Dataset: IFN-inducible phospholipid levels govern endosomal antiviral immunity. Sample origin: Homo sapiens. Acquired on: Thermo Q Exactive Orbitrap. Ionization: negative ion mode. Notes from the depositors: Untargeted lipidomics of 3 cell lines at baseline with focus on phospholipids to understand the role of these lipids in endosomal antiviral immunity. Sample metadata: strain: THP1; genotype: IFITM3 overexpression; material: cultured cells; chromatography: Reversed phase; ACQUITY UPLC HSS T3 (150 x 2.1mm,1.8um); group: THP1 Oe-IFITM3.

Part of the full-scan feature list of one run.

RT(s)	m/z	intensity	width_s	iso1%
752	883.4480	6.7e4	11	64
752	1299.7839	6.5e4	12	70
752	1032.6777	6.4e4	11	70
752	637.4195	5.9e4	136	-
752	180.1264	5.7e4	10	-
752	824.6180	5.3e4	91	-
752	896.4653	5.2e4	8	-
752	810.5147	4.2e4	27	-
752	856.4752	3.8e4	10	-
752	1460.0154	3.7e4	12	109
752	674.4784	3.6e4	23	-
752	679.4053	3.3e4	156	-
752	1052.7751	3.3e4	11	-
752	797.5942	3.1e4	23	-
752	1438.0330	3.0e4	8	-
752	887.4782	2.9e4	8	-
752	515.3909	2.8e4	10	-
752	180.3771	2.6e4	8	-
752	1450.0320	2.3e4	10	-
752	1018.6629	2.3e4	8	-
752	1187.7541	2.1e4	19	-
753	571.4713	1.5e5	5	-
753	1468.0224	1.2e5	11	91
753	858.5420	9.3e4	5	46
753	700.4935	8.7e4	22	40
753	818.4775	7.1e4	12	47
753	1046.6931	5.9e4	12	74
753	655.3946	4.8e4	141	-
753	820.6436	4.7e4	105	-
753	644.4676	4.2e4	12	-
753	301.2183	3.9e4	11	-
753	882.4493	3.6e4	10	-
753	777.5936	2.4e4	64	-
753	869.4296	2.3e4	8	-
753	830.5219	2.2e4	18	-
753	891.6811	1.8e4	14	-
754	908.5670	1.1e5	33	61
754	920.5670	8.7e4	23	57
754	507.3754	5.8e4	125	-
754	897.4639	5.6e4	10	63
754	831.5556	4.8e4	15	-
754	1491.0705	3.4e4	8	-
754	921.7148	2.8e4	38	-
754	911.5333	2.7e4	26	-
754	910.5270	1.8e4	23	-
756	732.5242	8.0e4	20	41
756	895.5885	7.8e4	15	45
756	894.5487	7.3e4	32	-
756	845.5604	4.9e4	27	-
756	844.6550	2.8e4	22	-
757	580.4966	1.2e5	5	-
757	934.5831	1.1e5	19	62
757	670.4850	8.8e4	20	50
757	727.5146	7.1e4	23	-
757	594.5127	5.3e4	4	-
757	1486.0570	4.3e4	11	104
757	946.5827	3.3e4	18	-
757	868.5659	3.1e4	10	-
757	843.6525	2.9e4	70	-
757	806.5408	2.5e4	23	-
758	828.5189	1.2e5	31	46
758	831.4933	7.0e4	24	-
758	815.5082	6.7e4	24	-
758	960.5978	3.9e4	14	-
758	948.5968	3.2e4	24	-
758	939.6337	3.0e4	27	-
758	937.7059	3.0e4	69	-
758	743.3925	2.3e4	69	-
760	785.5557	1.5e5	19	-
760	892.5711	7.3e4	11	-
760	842.5493	7.2e4	18	-
760	848.5832	6.4e4	16	-
760	849.5033	5.8e4	9	-
760	595.3724	4.7e4	134	-
760	820.5122	4.5e4	12	-
760	925.5549	3.1e4	29	-
760	906.5857	2.8e4	5	-
761	833.5159	4.5e4	7	-
761	795.5998	3.2e4	26	-
761	728.5204	2.3e4	15	-
762	642.3809	5.8e4	134	-
762	937.5510	2.6e4	16	89
764	772.5555	1.3e5	12	29
764	453.3965	1.3e5	5	-
764	1423.0714	8.5e4	9	76
764	1441.0764	2.3e4	9	-
764	519.3923	2.2e4	114	-
765	1110.7193	1.5e5	9	75
765	785.5954	7.6e4	11	31
765	1050.6972	6.1e4	9	63
765	445.3552	5.7e4	127	-
765	1450.1405	4.9e4	7	118
765	878.6674	4.7e4	82	52
765	685.4267	3.4e4	117	-
765	433.3361	3.1e4	46	-
766	832.5430	1.1e5	8	43
766	1449.0864	1.0e5	11	72
766	1493.1326	9.0e4	9	106
766	1479.1170	8.9e4	11	113
766	1452.0473	7.2e4	11	68
